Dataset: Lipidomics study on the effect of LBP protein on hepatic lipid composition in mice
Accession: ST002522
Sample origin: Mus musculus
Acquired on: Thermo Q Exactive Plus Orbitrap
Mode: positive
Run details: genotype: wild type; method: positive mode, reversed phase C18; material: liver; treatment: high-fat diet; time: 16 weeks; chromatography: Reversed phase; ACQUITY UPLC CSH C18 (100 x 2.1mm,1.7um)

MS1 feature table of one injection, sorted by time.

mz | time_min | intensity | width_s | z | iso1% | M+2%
928.604 | 11.38 | 1.7e5 | 6 | - | - | -
252.205 | 11.38 | 1.5e5 | 72 | - | - | -
288.254 | 11.38 | 1.5e5 | 54 | - | - | -
404.303 | 11.38 | 1.3e5 | 25 | - | - | -
505.395 | 11.38 | 9.3e4 | 104 | - | - | -
228.197 | 11.38 | 8.0e4 | 100 | - | - | -
249.149 | 11.40 | 9.4e4 | 14 | - | - | -
269.139 | 11.40 | 8.4e4 | 92 | - | - | -
876.804 | 11.43 | 1.1e6 | 4 | - | - | -
874.789 | 11.43 | 9.7e5 | 3 | 1 | 55 | -
770.572 | 11.43 | 4.7e5 | 7 | 1 | 41 | -
850.788 | 11.43 | 2.2e5 | 5 | - | - | -
901.643 | 11.43 | 1.9e5 | 5 | - | - | -
792.555 | 11.43 | 1.5e5 | 7 | - | - | -
825.777 | 11.43 | 1.2e5 | 12 | - | - | -
351.255 | 11.45 | 7.6e4 | 60 | - | - | -
836.617 | 11.47 | 1.3e6 | 14 | 1 | 53 | -
466.500 | 11.47 | 2.8e5 | 5 | - | - | -
904.604 | 11.47 | 2.4e5 | 8 | 1 | 62 | -
203.656 | 11.47 | 7.3e4 | 11 | - | - | -
807.639 | 11.49 | 1.1e6 | 7 | 1 | 50 | 13
875.627 | 11.49 | 1.9e5 | 7 | - | - | -
1208.009 | 11.54 | 7.5e5 | 5 | 1 | 77 | -
677.470 | 11.54 | 2.5e5 | 7 | - | - | -
841.652 | 11.54 | 2.2e5 | 21 | - | - | -
673.458 | 11.54 | 2.1e5 | 6 | - | - | -
745.459 | 11.54 | 2.1e5 | 6 | - | - | -
593.517 | 11.54 | 1.8e5 | 7 | - | - | -
331.286 | 11.54 | 8.7e4 | 58 | - | - | -
683.487 | 11.56 | 7.6e5 | 7 | 1 | 51 | -
575.506 | 11.56 | 6.3e5 | 7 | 1 | 39 | -
778.579 | 11.56 | 6.3e5 | 7 | 1 | 60 | -
876.805 | 11.56 | 5.7e5 | 6 | 1 | 72 | -
730.578 | 11.56 | 3.3e5 | 7 | - | - | -
800.560 | 11.56 | 1.9e5 | 6 | - | - | -
846.642 | 11.56 | 1.9e5 | 7 | - | - | -
236.169 | 11.56 | 8.4e4 | 26 | - | - | -
436.344 | 11.56 | 8.0e4 | 61 | - | - | -
686.446 | 11.56 | 7.4e4 | 54 | - | - | -
624.240 | 11.56 | 7.2e4 | 6 | - | - | -
1234.024 | 11.59 | 6.3e5 | 5 | 1 | 72 | -
881.840 | 11.59 | 1.0e5 | 23 | - | - | -
500.397 | 11.59 | 8.6e4 | 61 | - | - | -
285.171 | 11.59 | 8.3e4 | 63 | - | - | -
367.249 | 11.59 | 8.0e4 | 64 | - | - | -
246.244 | 11.59 | 7.7e4 | 11 | - | - | -
588.536 | 11.61 | 1.3e6 | 7 | 1 | 37 | -
566.553 | 11.61 | 9.4e5 | 7 | 1 | 38 | -
337.275 | 11.61 | 7.6e5 | 10 | 1 | 27 | -
548.543 | 11.61 | 5.0e5 | 7 | 1 | 46 | -
720.558 | 11.61 | 4.1e5 | 7 | 1 | 44 | -
452.397 | 11.61 | 8.5e4 | 60 | - | - | -
302.307 | 11.61 | 8.3e4 | 50 | - | - | -
764.523 | 11.61 | 8.3e4 | 5 | - | - | -
371.317 | 11.61 | 8.2e4 | 56 | - | - | -
277.181 | 11.61 | 7.9e4 | 50 | - | - | -
1055.304 | 11.61 | 7.4e4 | 14 | - | - | -
664.591 | 11.63 | 1.6e6 | 7 | 1 | 45 | -
709.502 | 11.63 | 9.8e5 | 7 | 1 | 47 | -
1260.040 | 11.63 | 9.7e5 | 5 | 1 | 93 | 35
601.523 | 11.63 | 9.1e5 | 7 | 1 | 43 | -
339.291 | 11.63 | 7.6e5 | 8 | 1 | 22 | -
619.533 | 11.63 | 7.0e5 | 7 | 1 | 40 | -
699.474 | 11.63 | 2.8e5 | 5 | 1 | 46 | 35
703.486 | 11.63 | 2.7e5 | 5 | - | - | -
771.473 | 11.63 | 2.1e5 | 5 | - | - | -
751.566 | 11.63 | 1.8e5 | 60 | - | - | -
839.459 | 11.63 | 1.5e5 | 5 | - | - | -
776.619 | 11.63 | 1.3e5 | 7 | - | - | -
275.279 | 11.63 | 1.0e5 | 37 | - | - | -
301.541 | 11.63 | 8.2e4 | 11 | - | - | -
600.472 | 11.63 | 7.6e4 | 16 | - | - | -
408.371 | 11.63 | 7.2e4 | 57 | - | - | -
754.578 | 11.66 | 1.5e5 | 7 | - | - | -
295.192 | 11.66 | 8.6e4 | 63 | - | - | -
772.589 | 11.68 | 7.2e5 | 8 | 1 | 50 | -
794.570 | 11.68 | 2.6e5 | 7 | 1 | 41 | -
466.501 | 11.68 | 1.4e5 | 5 | - | - | -
816.553 | 11.68 | 1.3e5 | 5 | - | - | -
926.513 | 11.68 | 1.2e5 | 5 | - | - | -
868.482 | 11.68 | 8.3e4 | 7 | - | - | -
563.446 | 11.68 | 7.1e4 | 7 | - | - | -
790.538 | 11.70 | 1.1e6 | 7 | 1 | 44 | -
665.515 | 11.70 | 3.7e5 | 8 | 1 | 45 | -
858.525 | 11.70 | 3.2e5 | 7 | 1 | 47 | -
717.547 | 11.70 | 2.8e5 | 7 | 1 | 53 | -
822.605 | 11.70 | 1.4e5 | 7 | - | - | -
605.554 | 11.70 | 1.4e5 | 5 | - | - | -
712.591 | 11.70 | 1.3e5 | 11 | - | - | -
852.508 | 11.70 | 1.2e5 | 7 | - | - | -
796.590 | 11.72 | 1.2e6 | 7 | 1 | 52 | 13
1146.333 | 11.72 | 8.8e5 | 5 | 1 | 108 | 105
818.571 | 11.72 | 3.7e5 | 7 | 1 | 68 | -
804.637 | 11.72 | 3.4e5 | 5 | 1 | 57 | -
840.553 | 11.72 | 2.1e5 | 7 | - | - | -
1174.347 | 11.72 | 1.6e5 | 5 | 1 | 111 | 80
640.568 | 11.72 | 1.5e5 | 7 | - | - | -
1173.344 | 11.72 | 1.2e5 | 5 | - | - | -
1188.358 | 11.72 | 1.1e5 | 5 | 1 | 89 | 80
401.344 | 11.72 | 8.1e4 | 105 | - | - | -
